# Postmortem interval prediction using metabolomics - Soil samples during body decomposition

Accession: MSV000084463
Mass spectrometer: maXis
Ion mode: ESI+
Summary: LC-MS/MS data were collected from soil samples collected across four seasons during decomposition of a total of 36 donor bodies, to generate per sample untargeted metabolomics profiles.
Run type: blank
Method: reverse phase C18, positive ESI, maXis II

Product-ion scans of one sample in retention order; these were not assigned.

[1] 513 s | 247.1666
**TALL (> 20 %)** 124.089,206.146,247.170
**MEDIUM (5–20 %)** 125.095,219.089

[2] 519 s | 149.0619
**TALL (> 20 %)** 149.059
**MEDIUM (5–20 %)** 105.039
**SHORT (≤ 5 %)** 87.004

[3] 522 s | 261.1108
**TALL (> 20 %)** 261.107
**MEDIUM (5–20 %)** 133.101,198.270

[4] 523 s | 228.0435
**TALL (> 20 %)** 228.045
**MEDIUM (5–20 %)** 151.109,158.968,201.209,208.032

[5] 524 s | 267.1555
**TALL (> 20 %)** 147.116,189.118,196.059,205.166,249.144

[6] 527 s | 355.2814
**TALL (> 20 %)** 355.286
**MEDIUM (5–20 %)** 183.102,213.046,294.936,339.139,353.160,353.266
**SHORT (≤ 5 %)** 289.930

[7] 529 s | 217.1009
**TALL (> 20 %)** 101.546,164.097,199.157

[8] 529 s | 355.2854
**TALL (> 20 %)** 355.288
**MEDIUM (5–20 %)** 222.041,225.052,226.109,335.219,353.121
**SHORT (≤ 5 %)** 285.712

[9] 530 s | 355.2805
**TALL (> 20 %)** 355.282
**MEDIUM (5–20 %)** 222.044,331.306,351.206,353.254
**SHORT (≤ 5 %)** 312.976

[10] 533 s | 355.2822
**TALL (> 20 %)** 355.283
**MEDIUM (5–20 %)** 235.151,241.144
**SHORT (≤ 5 %)** 330.123,353.236

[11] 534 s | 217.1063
**TALL (> 20 %)** 217.106
**MEDIUM (5–20 %)** 141.074
**SHORT (≤ 5 %)** 185.225

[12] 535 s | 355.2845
**TALL (> 20 %)** 355.282
**MEDIUM (5–20 %)** 222.051,254.094,331.302,353.023,353.226
**SHORT (≤ 5 %)** 301.757

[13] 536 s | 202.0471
**TALL (> 20 %)** 202.048
**MEDIUM (5–20 %)** 156.141

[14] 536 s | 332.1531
**TALL (> 20 %)** 149.061
**MEDIUM (5–20 %)** 133.081,148.995,149.028,184.106,197.112,287.869

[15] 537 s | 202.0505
**TALL (> 20 %)** 87.038,97.097,114.083,174.056,184.067,197.964

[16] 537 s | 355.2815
**TALL (> 20 %)** 89.062,355.279
**MEDIUM (5–20 %)** 179.111,331.289,353.065,353.210,353.273
**SHORT (≤ 5 %)** 274.135

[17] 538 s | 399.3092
**TALL (> 20 %)** 93.071,123.120,253.745,337.115,339.116,365.228,379.315,397.252,397.385
**MEDIUM (5–20 %)** 341.292

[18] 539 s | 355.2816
**TALL (> 20 %)** 355.278
**MEDIUM (5–20 %)** 101.071,277.179,283.166,296.122,339.241

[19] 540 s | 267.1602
**TALL (> 20 %)** 223.107,231.070,265.139

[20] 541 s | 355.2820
**TALL (> 20 %)** 262.233,275.824,309.095,335.315,338.303,353.086,353.241

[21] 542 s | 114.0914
**TALL (> 20 %)** 114.092
**MEDIUM (5–20 %)** 114.070,114.242

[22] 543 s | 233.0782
**TALL (> 20 %)** 233.082
**SHORT (≤ 5 %)** 118.940

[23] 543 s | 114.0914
**TALL (> 20 %)** 114.090
**MEDIUM (5–20 %)** 114.047
**SHORT (≤ 5 %)** 114.127

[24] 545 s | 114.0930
**TALL (> 20 %)** 114.091
**MEDIUM (5–20 %)** 113.869,114.065

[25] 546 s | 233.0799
**TALL (> 20 %)** 233.079
**SHORT (≤ 5 %)** 191.506

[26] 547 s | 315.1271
**TALL (> 20 %)** 149.061
**MEDIUM (5–20 %)** 105.027,150.064,239.158,254.164,256.244,313.223
**SHORT (≤ 5 %)** 264.826,301.206

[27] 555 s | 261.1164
**TALL (> 20 %)** 190.011,225.110

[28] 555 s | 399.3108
**TALL (> 20 %)** 199.068,299.167,337.098,338.085,339.121,341.192,397.393

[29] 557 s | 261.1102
**TALL (> 20 %)** 261.107
**MEDIUM (5–20 %)** 183.105,184.096,217.882

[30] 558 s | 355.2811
**TALL (> 20 %)** 355.281
**MEDIUM (5–20 %)** 353.177,353.209

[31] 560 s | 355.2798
**TALL (> 20 %)** 355.276
**MEDIUM (5–20 %)** 195.183,223.044,311.321,321.222
**SHORT (≤ 5 %)** 285.029

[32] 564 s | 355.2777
**TALL (> 20 %)** 355.279
**MEDIUM (5–20 %)** 93.063,222.064,336.172,353.351
**SHORT (≤ 5 %)** 235.971,246.956

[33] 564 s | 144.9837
**TALL (> 20 %)** 121.965,144.986
**MEDIUM (5–20 %)** 122.977,132.965,142.853

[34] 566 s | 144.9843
**TALL (> 20 %)** 103.953,121.966,131.956
**MEDIUM (5–20 %)** 133.984,142.970

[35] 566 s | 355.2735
**TALL (> 20 %)** 311.175,332.152

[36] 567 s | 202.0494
**TALL (> 20 %)** 202.049
**MEDIUM (5–20 %)** 156.150,174.032,179.987,197.997

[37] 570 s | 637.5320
**TALL (> 20 %)** 637.537
**MEDIUM (5–20 %)** 337.102
**SHORT (≤ 5 %)** 189.165,283.241,284.255,365.137,366.150,557.459,635.532,635.587

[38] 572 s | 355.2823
**TALL (> 20 %)** 355.286
**MEDIUM (5–20 %)** 125.090,271.155,283.181,309.107,339.204,353.193,353.352
**SHORT (≤ 5 %)** 169.122

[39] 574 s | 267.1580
**TALL (> 20 %)** 110.077,156.860,162.113,215.173,232.216,249.159,250.110
**MEDIUM (5–20 %)** 207.129

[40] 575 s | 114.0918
**TALL (> 20 %)** 114.070,114.092
**MEDIUM (5–20 %)** 113.055

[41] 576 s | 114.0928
**TALL (> 20 %)** 114.092
**MEDIUM (5–20 %)** 84.190
**SHORT (≤ 5 %)** 91.620,101.582

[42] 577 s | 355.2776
**TALL (> 20 %)** 169.096,282.274,297.246,339.229

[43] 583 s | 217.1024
**TALL (> 20 %)** 189.081,217.106
**MEDIUM (5–20 %)** 133.103,141.174,154.988,171.041,174.071

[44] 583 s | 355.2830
**TALL (> 20 %)** 355.279
**MEDIUM (5–20 %)** 159.850,209.160,222.054,243.102,321.274,323.190,338.350,353.162,353.223

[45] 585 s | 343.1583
**TALL (> 20 %)** 105.033,106.034,163.076,164.086
**MEDIUM (5–20 %)** 165.060,228.167,239.140,324.035,341.277

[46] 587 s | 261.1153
**TALL (> 20 %)** 225.142

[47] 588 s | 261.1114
**TALL (> 20 %)** 261.113
**MEDIUM (5–20 %)** 167.878,177.109,181.116,181.161,207.133,243.882

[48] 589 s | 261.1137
**TALL (> 20 %)** 134.976,152.192,177.960,182.098,215.964,244.124,245.180,259.094

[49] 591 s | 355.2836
**TALL (> 20 %)** 355.282
**MEDIUM (5–20 %)** 223.037,353.135,353.171,353.226,353.290
**SHORT (≤ 5 %)** 174.872,295.139

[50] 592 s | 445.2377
**TALL (> 20 %)** 443.332,445.234
**MEDIUM (5–20 %)** 179.069,279.120,315.095,333.079,371.177,389.104,389.162,443.251

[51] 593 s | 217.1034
**TALL (> 20 %)** 217.100
**MEDIUM (5–20 %)** 216.057,216.130,217.050,217.186

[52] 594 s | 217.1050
**TALL (> 20 %)** 217.107
**MEDIUM (5–20 %)** 132.958,176.961

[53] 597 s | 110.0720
**TALL (> 20 %)** 88.001,99.014,110.075
**MEDIUM (5–20 %)** 98.955

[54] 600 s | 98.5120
**TALL (> 20 %)** 78.003,96.006
